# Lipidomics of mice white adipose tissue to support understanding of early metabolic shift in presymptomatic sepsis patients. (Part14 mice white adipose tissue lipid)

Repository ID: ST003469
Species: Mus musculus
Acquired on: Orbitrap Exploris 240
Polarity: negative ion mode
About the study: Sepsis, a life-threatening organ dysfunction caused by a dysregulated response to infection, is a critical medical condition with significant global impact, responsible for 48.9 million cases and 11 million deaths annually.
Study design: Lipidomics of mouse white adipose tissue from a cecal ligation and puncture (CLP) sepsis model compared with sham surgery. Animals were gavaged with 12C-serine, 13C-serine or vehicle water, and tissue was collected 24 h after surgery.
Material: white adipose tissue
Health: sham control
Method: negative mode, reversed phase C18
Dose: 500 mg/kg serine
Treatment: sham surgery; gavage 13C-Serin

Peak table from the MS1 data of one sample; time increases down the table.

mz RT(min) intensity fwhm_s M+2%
921.150 10.11 4.3e5 8 68
888.550 10.11 3.6e5 15 -
950.523 10.11 2.5e5 16 -
1036.117 10.12 6.9e5 10 79
880.141 10.12 5.6e5 9 12
724.528 10.12 2.9e5 16 -
1091.510 10.12 2.0e5 14 -
966.565 10.13 6.8e5 15 -
203.087 10.13 4.4e5 12 -
1100.088 10.13 3.3e5 9 103
1014.199 10.13 2.9e5 10 -
883.556 10.13 2.9e5 14 -
1111.118 10.13 2.4e5 10 -
1074.092 10.14 3.9e5 12 48
1072.094 10.14 3.2e5 10 -
1079.187 10.16 4.8e5 10 95
1007.166 10.16 4.5e5 10 71
1001.174 10.16 2.9e5 10 108
231.932 10.17 2.0e5 9 -
1097.528 10.17 1.6e5 14 -
1017.521 10.17 1.6e5 9 -
1005.167 10.19 1.9e5 10 -
716.523 10.20 1.4e6 12 14
760.353 10.23 7.4e5 9 64
679.496 10.23 6.8e5 9 11
751.458 10.23 5.8e5 9 13
239.949 10.23 3.5e5 44 -
935.111 10.23 3.3e5 12 -
231.918 10.23 1.7e5 12 -
346.018 10.23 1.7e5 24 -
678.499 10.23 1.6e5 9 -
747.484 10.24 3.4e5 7 -
502.138 10.24 2.2e5 11 -
1063.137 10.24 2.1e5 9 60
924.594 10.24 1.7e5 10 -
770.383 10.24 1.7e5 10 -
953.121 10.25 7.5e5 10 85
1139.154 10.25 4.1e5 9 93
215.868 10.25 4.0e5 12 -
229.921 10.25 2.8e5 12 -
1088.156 10.25 2.7e5 5 90
1208.058 10.25 2.0e5 10 47
1061.138 10.25 1.7e5 9 -
750.325 10.26 1.2e6 8 97
219.845 10.26 6.9e5 11 -
221.842 10.26 4.4e5 12 -
261.892 10.28 2.5e5 10 -
263.889 10.29 1.7e5 10 -
205.840 10.30 3.0e5 10 -
217.866 10.30 2.6e5 12 -
736.528 10.31 3.4e5 10 -
1198.029 10.31 1.7e5 8 -
936.110 10.32 8.7e5 7 88
207.837 10.32 3.0e5 11 -
917.186 10.33 7.2e5 6 64
946.134 10.33 2.1e5 6 77
918.052 10.33 1.6e5 5 80
926.080 10.34 8.0e5 5 102
996.081 10.34 4.5e5 7 95
934.106 10.34 3.1e5 8 -
977.159 10.34 3.0e5 7 67
1006.123 10.35 5.7e5 6 71
988.044 10.35 4.8e5 5 54
922.078 10.35 4.6e5 6 100
986.046 10.35 3.5e5 5 -
903.152 10.36 4.4e5 7 57
1023.200 10.36 3.2e5 7 -
943.184 10.36 2.4e5 7 -
789.612 10.37 6.4e5 10 -
911.205 10.38 3.9e5 10 -
932.108 10.38 3.5e5 8 -
507.121 10.38 2.6e5 10 -
1145.198 10.38 2.3e5 3 -
762.565 10.38 2.2e5 9 -
1129.112 10.38 2.1e5 4 -
671.099 10.38 2.1e5 10 -
971.203 10.38 2.0e5 10 49
1185.125 10.38 1.7e5 20 -
907.207 10.40 1.5e6 10 -
908.208 10.40 1.4e6 9 -
909.207 10.40 1.3e6 9 -
1086.129 10.40 9.6e5 9 75
1085.128 10.40 8.2e5 12 -
727.107 10.40 6.7e5 9 57
461.116 10.40 5.6e5 9 -
1132.124 10.40 1.9e5 18 -
748.136 10.41 4.9e5 9 -
889.195 10.41 2.9e5 10 69
945.183 10.41 2.1e5 9 -
1178.151 10.41 1.7e5 6 -
1089.125 10.42 3.4e5 10 -
965.487 10.42 3.1e5 8 -
836.532 10.42 1.9e5 10 -
1153.127 10.42 1.6e5 15 -
902.514 10.43 4.1e5 6 -
1025.143 10.43 3.9e5 7 -
1071.143 10.43 3.5e5 12 -
791.143 10.43 2.6e5 8 -
1103.117 10.43 2.5e5 19 -
850.499 10.43 2.3e5 10 -
463.114 10.43 1.7e5 10 -
910.206 10.44 7.2e5 9 -
1047.239 10.44 4.7e5 11 -
1174.152 10.44 4.0e5 14 87
1168.118 10.44 3.7e5 16 -
1146.198 10.44 2.7e5 11 -
851.512 10.44 2.1e5 10 -
912.204 10.44 1.8e5 9 -
1109.179 10.44 1.7e5 12 -
1060.231 10.44 1.6e5 10 -
1164.123 10.45 5.5e5 16 -
1122.175 10.45 2.8e5 8 -
872.496 10.45 2.7e5 12 -
824.496 10.45 2.6e5 8 -
1192.157 10.45 2.1e5 15 -
749.134 10.45 2.0e5 9 -
1032.470 10.45 1.9e5 12 -
811.529 10.45 1.8e5 12 -
225.032 10.45 1.7e5 11 -
203.087 10.46 9.7e5 10 -
896.496 10.46 8.1e5 10 18
1080.171 10.46 4.2e5 5 36
203.074 10.46 3.8e5 8 -
1070.144 10.46 2.9e5 12 -
1026.441 10.46 2.7e5 10 -
864.505 10.46 2.2e5 10 -
1051.249 10.47 1.4e6 12 91
241.056 10.47 1.4e6 10 -
834.526 10.47 1.2e6 11 -
1046.240 10.47 1.0e6 12 -
964.483 10.47 4.5e5 12 -
1137.247 10.47 4.1e5 10 97
1026.108 10.47 3.9e5 8 -
789.144 10.47 3.5e5 9 -
1050.252 10.47 3.3e5 11 -
803.196 10.47 3.0e5 9 -
201.071 10.47 2.8e5 8 -
1043.174 10.47 2.8e5 8 -
1133.126 10.47 2.6e5 11 -
1208.167 10.47 1.7e5 16 -
224.027 10.48 1.4e6 10 -
225.025 10.48 1.1e6 9 -
769.548 10.48 5.1e5 10 -
1079.170 10.48 3.0e5 8 -
903.516 10.48 2.6e5 6 -
729.177 10.48 2.6e5 7 -
1169.117 10.48 2.2e5 14 -
1183.127 10.48 2.1e5 18 -
1068.219 10.48 1.7e5 12 -
951.143 10.49 2.2e5 8 -
1048.237 10.49 2.1e5 12 -
805.194 10.49 1.8e5 8 -
248.900 10.49 1.7e5 12 -
970.501 10.49 1.7e5 12 -
1151.123 10.49 1.6e5 23 -
1143.085 10.50 5.3e5 22 70
1102.116 10.50 2.7e5 21 -
1069.144 10.50 2.6e5 12 -
1073.143 10.50 2.0e5 12 -
804.196 10.50 2.0e5 10 -
1145.198 10.50 1.7e5 9 -
1005.240 10.50 1.6e5 4 -
1100.213 10.51 1.0e6 15 -
810.526 10.51 4.3e5 9 -
1130.176 10.51 2.1e5 14 -
1034.247 10.51 1.9e5 8 -
1178.150 10.51 1.8e5 5 -
1069.216 10.51 1.7e5 16 -
502.859 10.51 1.7e5 33 -
952.142 10.53 1.8e5 8 -
1142.085 10.54 6.5e5 22 -
1121.135 10.54 4.5e5 19 -
1129.114 10.54 3.2e5 11 -
641.106 10.54 1.9e5 7 -
1111.106 10.55 7.0e5 20 -
1166.122 10.55 6.2e5 16 -
1101.213 10.55 4.4e5 16 -
1027.144 10.55 4.2e5 5 -
1140.080 10.55 3.6e5 23 -
1113.148 10.55 3.5e5 18 -
1184.126 10.55 2.1e5 19 -
595.101 10.56 8.1e5 8 37
1120.136 10.57 8.7e5 18 -
792.553 10.57 8.2e5 10 18
1025.171 10.57 7.1e5 8 -
1182.127 10.57 2.0e5 17 -
642.107 10.57 1.8e5 5 -
1137.145 10.57 1.6e5 12 -
1130.111 10.58 3.4e5 12 -
998.086 10.61 1.6e5 7 45
988.046 10.62 1.7e5 9 -
997.085 10.62 1.6e5 7 -
1011.200 10.65 2.7e5 21 -
805.104 10.65 1.6e5 18 -
584.526 10.67 2.8e5 11 -
893.156 10.68 7.8e5 20 73
1146.087 10.68 3.0e5 20 86
803.105 10.68 2.6e5 14 -
1138.064 10.69 3.9e5 7 -
1136.064 10.69 2.9e5 7 -
341.049 10.73 2.0e5 13 -
969.191 10.75 2.4e5 18 -
897.152 10.75 1.8e5 18 -
875.144 10.78 3.8e5 16 -
1013.199 10.78 2.4e5 22 -
804.106 10.78 1.9e5 15 -
878.139 10.79 1.6e5 15 -
965.195 10.80 8.7e5 16 85
764.581 10.81 1.8e5 14 -
1191.099 10.82 1.6e5 9 83
773.499 10.83 7.4e5 12 -
297.047 10.83 1.7e5 12 -
840.506 10.84 1.8e5 10 -
1031.250 10.84 1.6e5 10 -
494.106 10.85 2.3e5 19 33
743.139 10.86 1.3e6 9 56
891.176 10.86 6.2e5 9 -
801.126 10.86 4.9e5 9 58
940.484 10.86 4.4e5 11 -
796.398 10.86 3.7e5 10 37
774.502 10.86 3.3e5 12 -
800.497 10.86 2.3e5 10 48
821.481 10.86 1.7e5 13 -
786.369 10.88 1.5e6 14 67
777.344 10.88 1.1e6 16 -
779.341 10.88 1.0e6 16 -
780.336 10.88 8.9e5 16 16
872.496 10.88 7.8e5 12 15
704.515 10.88 5.7e5 10 -
878.513 10.88 3.4e5 12 -
1008.470 10.88 2.4e5 10 -
1002.455 10.88 2.4e5 11 -
957.119 10.88 2.3e5 11 -
492.109 10.88 2.2e5 20 -
695.483 10.88 1.9e5 13 -
421.226 10.88 1.9e5 13 -
799.347 10.88 1.9e5 15 82
810.526 10.89 1.2e6 11 13
777.473 10.89 8.5e5 12 14
1131.133 10.89 6.8e5 9 108
935.111 10.89 1.9e5 9 84
1001.453 10.89 1.8e5 10 -
210.950 10.90 5.1e5 149 -
491.359 10.90 1.6e5 12 -
1134.132 10.91 5.3e5 9 -
941.488 10.91 2.2e5 12 -
818.590 10.91 1.8e5 14 -
953.122 10.92 8.4e5 11 88
856.606 10.92 8.1e5 13 16
722.502 10.92 2.3e5 14 -
772.502 10.92 1.8e5 12 -
256.955 10.93 4.4e5 98 -
221.025 10.93 4.1e5 37 -
1199.120 10.93 1.6e5 9 72
1071.167 10.94 1.1e6 9 92
493.242 10.94 3.1e5 27 -
229.874 10.95 2.4e5 95 -
271.921 10.95 1.7e5 28 -
750.544 10.96 1.5e6 11 12
299.002 10.96 2.5e5 145 -
512.166 10.96 2.0e5 22 41
308.908 10.96 1.7e5 41 -
219.845 10.97 8.3e5 146 -
1139.154 10.97 3.3e5 21 87
263.889 10.97 2.0e5 134 -
504.135 10.97 1.9e5 33 -
768.554 11.00 5.5e5 11 14
221.842 11.00 5.3e5 146 -
1088.157 11.00 1.8e5 21 96
261.892 11.01 2.9e5 132 -
842.532 11.01 1.8e5 11 -
1063.136 11.01 1.6e5 20 -
1104.112 11.03 4.7e5 17 -
257.819 11.04 1.9e5 115 -
255.822 11.05 1.9e5 114 -
790.596 11.14 1.6e5 19 -
239.949 11.15 7.9e5 3 -
225.897 11.15 7.6e5 3 -
215.868 11.15 6.2e5 109 -
217.866 11.15 4.2e5 111 -
352.853 11.15 3.9e5 3 -
205.988 11.15 3.5e5 3 -
229.920 11.15 3.5e5 115 -
231.932 11.15 2.8e5 3 -
231.917 11.15 2.4e5 109 -
227.894 11.15 2.3e5 3 -
241.946 11.15 2.3e5 3 -
1208.059 11.15 1.8e5 15 54
313.968 11.15 1.6e5 126 -
1196.031 11.16 2.5e5 12 -
1198.030 11.17 3.8e5 12 -
844.607 11.20 4.8e5 15 15
1071.170 11.30 2.6e5 11 88
998.075 11.36 1.4e6 11 -
997.078 11.36 1.2e6 11 -
978.018 11.36 6.5e5 12 80
1000.073 11.36 5.2e5 11 -
976.019 11.36 4.7e5 11 -
1010.128 11.36 3.2e5 11 -
1002.100 11.36 2.1e5 11 -
980.152 11.37 3.8e5 11 20
977.152 11.38 9.6e5 11 71
1006.105 11.38 3.6e5 11 66
861.183 11.38 2.0e5 11 61
743.139 11.39 1.4e6 10 57
996.077 11.39 1.4e6 11 -
999.076 11.39 8.1e5 11 -
991.044 11.39 7.6e5 11 25
1012.128 11.39 3.6e5 11 34
977.020 11.39 3.1e5 11 -
1001.077 11.39 2.2e5 12 -
949.157 11.39 2.2e5 11 73
735.541 11.39 1.9e5 11 13
815.178 11.41 1.6e5 11 -
738.325 11.43 1.8e5 11 102
221.889 11.55 1.6e5 88 -
844.607 11.65 1.3e6 13 14
768.515 11.65 2.0e5 11 -
207.837 11.66 6.2e5 89 -
205.840 11.66 5.9e5 90 -
1139.154 11.66 1.8e5 26 101
792.554 11.71 2.5e5 11 -
209.834 11.73 2.1e5 91 -
768.554 11.74 4.3e5 12 15
1196.031 11.76 1.7e5 12 -
1028.159 11.78 5.3e5 21 30
1198.029 11.79 2.9e5 11 64
219.892 11.79 1.6e5 90 -
882.622 11.85 1.6e5 12 -
502.138 11.87 2.5e5 114 -
1231.203 11.87 1.7e5 11 56
818.531 11.88 3.9e5 11 12
948.489 11.88 1.5e5 11 -
880.501 11.90 2.3e5 13 22
341.049 11.92 2.3e5 126 -
1116.213 11.92 1.6e5 9 70
871.615 11.94 2.4e5 13 15
830.647 11.95 1.6e5 14 -
727.547 11.96 1.8e5 17 -
829.643 11.98 3.1e5 13 -
1058.225 11.98 1.7e5 11 -
700.309 11.99 3.0e5 11 97
1057.224 11.99 1.6e5 12 -
776.559 12.00 5.3e5 13 -
726.544 12.00 3.7e5 18 -
1079.188 12.03 6.5e5 11 84
1113.124 12.03 1.6e5 11 -
1001.171 12.04 3.0e5 11 106
968.191 12.04 2.2e5 19 -
756.555 12.04 1.8e5 13 -
1011.200 12.05 1.5e6 11 87
965.195 12.05 4.5e5 18 89
1028.190 12.05 4.3e5 6 -
1030.191 12.05 4.2e5 10 35
1136.065 12.06 3.9e5 12 -
1110.120 12.06 2.7e5 11 80
780.554 12.06 2.3e5 13 19
1141.062 12.06 2.1e5 11 28
1100.089 12.07 6.8e5 11 -
893.155 12.07 3.4e5 12 72
1102.087 12.08 7.8e5 11 49
1138.063 12.08 5.7e5 12 67
1092.058 12.08 4.2e5 11 69
1127.169 12.08 4.1e5 11 -
1029.194 12.08 4.0e5 11 -
806.591 12.09 5.5e5 14 13
1090.060 12.09 3.1e5 9 -
1128.037 12.09 1.9e5 11 77
1062.066 12.14 1.9e5 11 55
1198.029 12.19 2.9e5 11 66
1196.031 12.20 1.9e5 11 -
1025.161 12.21 9.7e5 14 91
303.939 12.25 1.9e5 90 -
726.325 12.36 7.7e5 10 96
730.320 12.37 2.9e5 11 -
736.353 12.41 3.7e5 10 65
655.496 12.43 2.3e5 11 -
726.544 12.44 1.4e6 12 14
855.659 12.44 1.4e6 14 -
1139.152 12.49 2.7e5 14 -
857.665 12.49 2.6e5 12 -
1008.236 12.49 2.3e5 10 -
1060.157 12.50 2.8e5 12 -
962.563 12.50 2.1e5 15 29
923.646 12.50 1.7e5 12 -
1025.161 12.51 1.0e6 11 -
1105.140 12.51 1.8e5 10 79
1064.187 12.52 7.5e5 11 82
900.594 12.52 4.0e5 14 -
1141.146 12.52 2.8e5 12 75
1007.235 12.52 2.3e5 11 -
963.270 12.52 1.6e5 9 60
1038.230 12.53 1.2e6 11 23
1063.134 12.53 1.7e5 10 -
756.554 12.54 4.5e5 12 -
1070.206 12.54 2.7e5 10 -
1160.053 12.54 2.3e5 13 -
1009.233 12.54 2.1e5 10 -
1104.139 12.54 2.0e5 10 -
1036.096 12.55 1.3e6 12 70
